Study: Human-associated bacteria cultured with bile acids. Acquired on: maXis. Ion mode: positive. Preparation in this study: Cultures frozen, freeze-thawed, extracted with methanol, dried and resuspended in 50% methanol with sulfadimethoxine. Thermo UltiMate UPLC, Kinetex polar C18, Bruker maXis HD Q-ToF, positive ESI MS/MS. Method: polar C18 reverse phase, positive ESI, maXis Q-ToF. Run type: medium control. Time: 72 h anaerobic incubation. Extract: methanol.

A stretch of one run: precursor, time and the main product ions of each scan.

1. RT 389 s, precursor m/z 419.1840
419.179   100%
184.895   9%
218.980   8%
109.105   8%
216.125   7%
94.076   7%
305.105   7%
117.956   6%
160.987   6%
334.185   6%
76.934   6%
304.122   5%
121.100   5%
325.200   5%
184.073   5%
273.972   5%
365.010   5%
115.964   5%
282.001   5%
284.129   5%
152.141   5%
222.130   5%

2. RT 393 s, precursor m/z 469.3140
469.314   100%
397.249   10%
325.200   6%
184.919   5%
196.920   5%
398.252   5%
467.409   4%
170.942   3%
354.319   3%
351.283   3%
279.176   3%
111.119   3%
176.987   3%
413.269   3%
258.157   3%
328.159   3%
287.201   3%
224.887   3%
282.950   3%
382.309   3%
244.840   3%
301.139   3%

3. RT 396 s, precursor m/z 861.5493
471.234   100%
527.300   87%
415.177   60%
859.541   38%
528.306   33%
416.178   27%
731.410   20%
619.292   18%
675.353   14%
163.111   13%
219.171   13%
637.304   13%
563.221   13%
259.085   11%
735.345   11%
732.418   11%
472.243   11%
396.800   11%
555.190   11%
382.205   10%
617.298   9%
504.658   9%

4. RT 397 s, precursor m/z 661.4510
661.447   100%
184.073   39%
136.062   25%
341.200   21%
339.237   15%
223.173   15%
133.089   14%
365.213   14%
321.241   13%
462.835   13%
563.845   13%
326.239   13%
217.124   13%
236.136   13%
184.888   12%
475.388   12%
291.236   12%
413.997   12%
619.399   12%
628.422   12%
483.251   11%
364.277   11%

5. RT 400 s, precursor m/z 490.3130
490.316   100%
449.233   21%
477.922   20%
488.356   18%
332.861   15%
133.087   15%
453.272   15%
465.825   14%
448.300   14%
347.173   13%
434.307   13%
80.948   12%
413.208   12%
172.957   12%
204.992   12%
488.415   12%
93.033   11%
230.137   11%
307.199   11%
322.916   11%
234.937   11%
451.239   11%

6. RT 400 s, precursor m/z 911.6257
911.631   100%
471.239   19%
415.169   13%
581.238   12%
527.308   12%
259.173   9%
416.178   9%
562.180   6%
444.238   5%
419.227   5%
367.181   5%
554.207   5%
267.167   4%
306.933   4%
572.170   4%
343.220   4%
271.037   4%
378.230   4%
669.567   4%
456.819   4%
195.001   4%
430.202   4%

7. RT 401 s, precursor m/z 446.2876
446.286   100%
122.026   54%
443.330   27%
444.340   20%
443.300   19%
360.252   18%
191.042   14%
119.018   13%
278.111   10%
377.245   10%
220.116   9%
226.045   9%
244.954   9%
98.038   9%
115.964   9%
104.998   9%
305.089   9%
387.265   9%
106.048   8%
108.085   8%
237.215   8%
204.063   8%

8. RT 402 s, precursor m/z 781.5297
781.527   100%
455.336   7%
766.408   4%
779.436   3%
738.911   3%
243.207   3%
305.990   3%
380.967   3%
363.283   3%
407.044   3%
503.195   2%
779.661   2%
261.122   2%
284.818   2%
522.237   2%
751.712   2%
89.056   2%
415.286   2%
779.352   2%
147.041   2%
190.898   2%
291.233   2%

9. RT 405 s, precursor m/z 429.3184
429.318   100%
151.025   12%
324.320   8%
157.009   7%
217.210   5%
144.980   5%
282.845   5%
301.291   5%
191.179   5%
231.048   4%
243.072   4%
107.088   4%
184.885   4%
281.312   4%
144.079   4%
159.021   4%
291.224   4%
273.224   4%
392.812   4%
205.086   4%
361.231   4%
269.043   4%

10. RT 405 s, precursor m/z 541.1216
541.119   100%
264.269   9%
283.047   5%
226.042   4%
302.060   4%
311.305   4%
218.966   4%
483.245   4%
168.065   3%
184.006   3%
284.302   3%
135.005   3%
286.996   3%
538.432   3%
103.055   3%
341.262   3%
467.410   3%
450.282   3%
252.266   3%
322.157   3%
75.043   2%
256.275   2%

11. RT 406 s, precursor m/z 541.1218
541.119   100%
264.266   10%
483.253   5%
104.107   4%
184.887   4%
282.286   4%
525.320   3%
283.282   3%
200.955   3%
283.051   3%
256.273   3%
311.290   3%
301.059   3%
337.278   3%
281.114   3%
538.465   3%
97.088   3%
300.064   3%
315.981   3%
314.282   2%
446.886   2%
468.239   2%

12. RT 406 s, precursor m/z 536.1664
281.049   100%
299.063   90%
149.045   65%
147.066   55%
167.054   47%
344.975   38%
282.276   36%
282.050   30%
264.267   25%
239.093   23%
415.034   21%
326.962   21%
225.043   20%
533.359   19%
416.035   18%
418.039   16%
301.059   16%
355.062   16%
104.105   16%
184.078   14%
533.399   14%
174.088   13%
